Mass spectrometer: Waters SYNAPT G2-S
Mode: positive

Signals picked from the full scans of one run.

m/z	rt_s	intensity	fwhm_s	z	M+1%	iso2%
232.8665	840	3.2e2	56	-	-	-
124.9770	840	2.8e2	28	-	-	-
270.8838	840	2.7e2	33	-	-	-
313.8460	840	2.6e2	36	-	-	-
288.8641	840	2.5e2	40	-	-	-
253.8526	840	2.0e2	23	-	-	-
218.8665	845	1.5e3	48	-	-	-
303.8823	845	1.3e3	40	-	-	-
453.7829	845	9.2e2	56	-	-	-
191.9298	845	8.2e2	36	-	-	-
168.9232	845	7.3e2	35	-	-	-
408.7853	845	6.6e2	28	-	-	-
263.8642	845	6.6e2	43	-	-	-
219.8975	845	6.5e2	56	-	-	-
196.4101	845	5.3e2	44	-	-	-
308.8589	845	4.6e2	36	-	-	-
201.8652	845	4.0e2	36	-	-	-
239.3529	845	4.0e2	51	-	-	-
409.7592	845	3.9e2	28	-	-	-
339.8288	845	3.7e2	25	-	-	-
311.9350	845	3.0e2	20	-	-	-
313.8411	845	2.5e2	28	-	-	-
140.9607	845	2.3e2	36	-	-	-
237.9347	848	1.0e3	36	-	-	-
367.8242	848	8.2e2	43	-	-	-
291.8661	848	4.1e2	48	-	-	-
201.4014	848	3.9e2	28	-	-	-
249.3970	848	3.4e2	23	-	-	-
226.3938	848	3.3e2	36	-	-	-
128.9513	848	2.9e2	53	-	-	-
199.1792	848	2.6e2	28	-	-	-
329.8427	848	2.6e2	33	-	-	-
183.9244	848	2.2e2	36	-	-	-
307.9394	848	1.9e2	28	-	-	-
172.8616	853	1.1e3	48	-	-	-
234.9419	853	5.1e2	56	-	-	-
241.8839	853	4.8e2	36	-	-	-
122.9689	853	3.5e2	31	-	-	-
239.8528	853	2.3e2	21	-	-	-
248.3585	856	3.7e2	51	-	-	-
256.8640	856	2.0e2	28	-	-	-
251.9048	861	8.9e2	36	-	-	-
194.9280	861	5.2e2	20	-	-	-
227.9374	861	3.7e2	28	-	-	-
132.9042	861	2.0e2	40	-	-	-
162.9391	861	1.9e2	31	-	-	-
297.8348	861	1.9e2	28	-	-	-
217.8975	861	1.9e2	31	-	-	-
156.9627	865	4.2e2	56	-	-	-
189.8953	865	2.8e2	36	-	-	-
248.8909	865	2.5e2	33	-	-	-
329.8085	865	2.4e2	53	-	-	-
385.8378	868	7.4e2	51	1	22	-
335.8540	868	3.1e2	36	-	-	-
116.9510	873	4.0e2	35	-	-	-
328.8752	873	3.2e2	44	-	-	-
357.8452	876	4.1e2	44	-	-	-
110.9765	876	2.4e2	51	-	-	-
